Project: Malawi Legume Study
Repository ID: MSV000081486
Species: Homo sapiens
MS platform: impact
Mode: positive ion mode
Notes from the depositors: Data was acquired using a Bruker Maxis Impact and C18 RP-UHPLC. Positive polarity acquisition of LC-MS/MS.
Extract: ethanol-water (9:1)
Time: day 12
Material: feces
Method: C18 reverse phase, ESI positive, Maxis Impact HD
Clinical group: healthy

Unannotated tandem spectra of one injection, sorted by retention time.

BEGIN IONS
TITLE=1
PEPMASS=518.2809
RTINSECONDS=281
120.083 9
137.133 10
182.088 9
297.153 10
298.056 9
337.163 10
341.143 10
385.205 14
395.219 24
401.344 20
413.236 89
414.241 13
431.247 59
449.250 43
450.260 28
463.285 11
464.285 11
467.269 100
468.280 23
481.560 11
495.262 20
516.311 10
END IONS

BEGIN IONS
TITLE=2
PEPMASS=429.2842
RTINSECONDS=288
101.070 10
121.109 10
136.921 9
139.105 9
149.059 8
158.960 9
161.130 10
180.100 8
226.957 8
240.882 11
245.045 10
265.884 10
271.204 11
273.108 9
307.991 8
332.185 8
369.030 8
371.160 15
387.232 13
411.289 9
427.097 9
429.284 100
END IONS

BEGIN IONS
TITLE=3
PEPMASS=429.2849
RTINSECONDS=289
80.941 5
95.098 4
115.996 4
135.079 5
149.060 4
212.156 4
219.022 6
225.126 5
227.170 6
240.054 5
247.127 5
255.120 6
298.121 6
354.934 4
378.856 5
388.141 6
388.699 5
395.165 6
407.104 5
411.302 5
413.302 12
429.285 100
END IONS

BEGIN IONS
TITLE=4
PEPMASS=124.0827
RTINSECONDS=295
84.057 79
84.958 100
120.981 90
END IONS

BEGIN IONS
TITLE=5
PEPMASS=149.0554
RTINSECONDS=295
105.034 100
107.063 24
122.060 24
132.102 20
END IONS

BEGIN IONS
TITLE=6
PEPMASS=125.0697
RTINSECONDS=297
84.958 73
102.964 36
116.036 27
120.985 22
125.070 100
END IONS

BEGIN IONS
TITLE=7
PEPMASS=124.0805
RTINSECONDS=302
83.061 64
84.963 61
95.049 71
120.983 100
END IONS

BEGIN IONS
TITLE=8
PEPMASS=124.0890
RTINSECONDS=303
83.063 5
84.958 6
90.948 4
124.087 100
END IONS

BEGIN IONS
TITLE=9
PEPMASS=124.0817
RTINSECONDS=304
117.960 100
END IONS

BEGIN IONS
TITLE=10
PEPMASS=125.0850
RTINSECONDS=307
84.961 49
102.975 14
107.059 9
125.082 100
END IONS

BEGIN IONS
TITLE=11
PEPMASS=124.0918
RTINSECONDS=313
83.058 45
84.047 64
84.959 100
100.992 79
102.971 40
107.064 85
END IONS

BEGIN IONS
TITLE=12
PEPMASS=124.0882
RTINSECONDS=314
96.082 3
100.952 4
113.960 3
120.986 3
124.088 100
END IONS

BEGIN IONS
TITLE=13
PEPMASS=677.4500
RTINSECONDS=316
117.086 10
140.070 8
209.113 11
269.936 8
279.141 9
337.106 17
338.111 10
365.142 18
382.665 9
383.202 8
498.962 11
527.930 8
538.522 8
551.021 9
554.289 9
594.770 8
604.678 8
612.028 8
617.522 9
647.085 8
657.476 9
677.442 100
END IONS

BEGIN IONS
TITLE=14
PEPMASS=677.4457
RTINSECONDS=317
115.072 7
185.081 8
261.027 7
291.213 8
312.924 12
313.270 7
337.110 8
362.193 7
365.140 21
370.845 8
387.229 8
577.295 7
577.702 8
586.171 13
586.295 8
628.039 7
633.022 8
633.915 8
634.904 7
664.711 8
675.348 9
677.446 100
END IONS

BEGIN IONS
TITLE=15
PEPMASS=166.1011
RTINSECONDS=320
84.959 59
85.035 21
109.085 14
119.024 18
124.086 100
125.071 14
126.984 11
141.955 10
162.011 20
END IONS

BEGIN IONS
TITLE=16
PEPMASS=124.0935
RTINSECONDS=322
102.776 100
END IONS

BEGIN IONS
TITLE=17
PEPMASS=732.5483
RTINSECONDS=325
117.090 10
131.071 11
175.116 9
175.148 12
184.071 11
223.054 9
223.865 10
233.177 9
243.068 7
291.219 9
359.012 9
400.061 11
483.324 9
497.260 8
526.199 8
545.071 8
569.091 8
583.458 9
603.192 9
687.920 8
715.543 8
732.545 100
END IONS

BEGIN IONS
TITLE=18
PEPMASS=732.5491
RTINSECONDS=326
117.090 100
125.097 30
175.135 72
184.075 40
196.946 23
210.984 29
233.175 33
240.961 24
309.222 22
342.941 29
398.164 22
398.978 29
409.303 27
409.484 25
425.317 23
458.217 26
491.125 25
584.854 36
588.534 35
633.318 23
700.515 26
715.516 27
END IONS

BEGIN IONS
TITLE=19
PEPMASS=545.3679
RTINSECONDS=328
85.069 8
102.064 9
157.121 7
190.135 6
191.036 7
249.168 7
316.819 7
353.213 10
357.163 8
383.244 9
398.976 8
427.444 8
444.991 8
452.178 10
471.383 10
479.487 11
494.274 9
497.228 7
499.274 7
503.052 8
503.321 13
545.367 100
END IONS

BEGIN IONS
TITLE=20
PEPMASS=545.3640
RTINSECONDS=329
86.055 6
99.995 6
204.087 7
205.079 8
234.111 7
237.107 8
239.937 6
243.049 5
258.189 6
290.148 9
301.038 7
311.197 7
316.812 7
337.108 9
352.871 6
362.219 5
427.892 9
466.776 6
501.028 6
503.320 8
525.044 9
545.367 100
END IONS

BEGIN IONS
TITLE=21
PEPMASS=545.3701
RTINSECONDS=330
172.909 7
179.016 7
189.008 7
193.075 7
222.942 8
241.150 7
275.112 6
276.877 7
292.173 7
337.109 8
371.157 6
371.897 6
388.172 12
409.225 6
460.210 8
471.043 10
480.988 7
492.714 6
513.250 5
525.206 14
527.398 7
545.369 100
END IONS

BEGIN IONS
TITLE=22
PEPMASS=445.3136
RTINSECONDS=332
90.983 8
182.913 8
197.015 6
216.916 6
227.124 9
231.136 6
242.913 8
247.119 11
275.011 6
296.957 7
317.019 10
346.155 10
367.104 6
390.191 8
399.235 6
407.057 7
427.255 7
429.197 7
431.367 7
443.247 7
443.335 14
445.312 100
END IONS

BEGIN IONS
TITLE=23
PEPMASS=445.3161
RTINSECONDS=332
79.057 8
98.987 7
99.986 6
100.075 9
114.065 6
130.044 5
162.903 6
167.036 9
197.083 5
199.083 5
278.923 5
320.193 7
383.847 5
399.262 5
402.683 8
407.025 16
416.044 6
417.222 6
424.012 9
424.681 9
443.338 7
445.315 100
END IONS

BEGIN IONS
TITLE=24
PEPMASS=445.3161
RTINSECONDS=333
129.102 11
177.086 7
185.059 7
185.077 10
208.958 9
223.082 9
235.135 10
252.202 8
280.165 8
287.059 6
321.032 6
337.116 7
342.218 11
345.209 8
371.224 9
408.239 6
411.037 6
411.301 6
431.944 9
437.207 6
443.345 7
445.317 100
END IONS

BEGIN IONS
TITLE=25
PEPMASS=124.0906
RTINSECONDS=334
83.062 3
84.042 4
96.048 3
124.088 100
END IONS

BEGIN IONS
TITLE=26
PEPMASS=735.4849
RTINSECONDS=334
99.988 12
143.003 8
168.074 8
300.098 8
314.002 7
337.121 15
345.200 13
407.051 7
407.170 7
501.907 7
504.408 9
525.840 6
532.352 7
550.247 7
569.008 8
605.815 9
637.953 6
656.980 6
691.027 9
718.456 7
733.540 7
735.482 100
END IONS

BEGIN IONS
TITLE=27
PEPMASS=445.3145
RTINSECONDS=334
125.044 9
155.071 10
183.119 8
201.030 7
210.024 10
216.104 10
218.169 9
254.103 10
290.319 12
296.907 9
298.007 10
311.294 8
313.205 7
354.863 7
375.682 9
384.976 9
393.112 8
395.345 7
405.174 7
420.144 9
443.343 8
445.313 100
END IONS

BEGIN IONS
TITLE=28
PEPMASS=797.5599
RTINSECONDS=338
185.128 7
198.136 7
203.147 8
211.154 13
211.950 7
241.193 7
353.251 16
355.261 18
371.255 8
373.278 7
536.523 8
538.523 8
743.521 18
744.531 21
746.953 8
761.527 13
762.537 25
779.533 8
793.427 7
795.395 7
795.462 7
795.548 100
END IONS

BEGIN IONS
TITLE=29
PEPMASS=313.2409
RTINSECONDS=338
105.046 9
134.995 11
149.060 100
150.059 6
151.065 6
153.036 6
177.095 8
179.150 14
181.087 8
181.110 7
183.066 7
249.059 6
272.152 8
277.214 7
283.187 8
288.173 9
289.145 8
297.237 8
311.146 8
311.261 6
END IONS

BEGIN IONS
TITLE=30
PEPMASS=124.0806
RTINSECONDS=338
106.063 59
107.056 63
114.964 100
END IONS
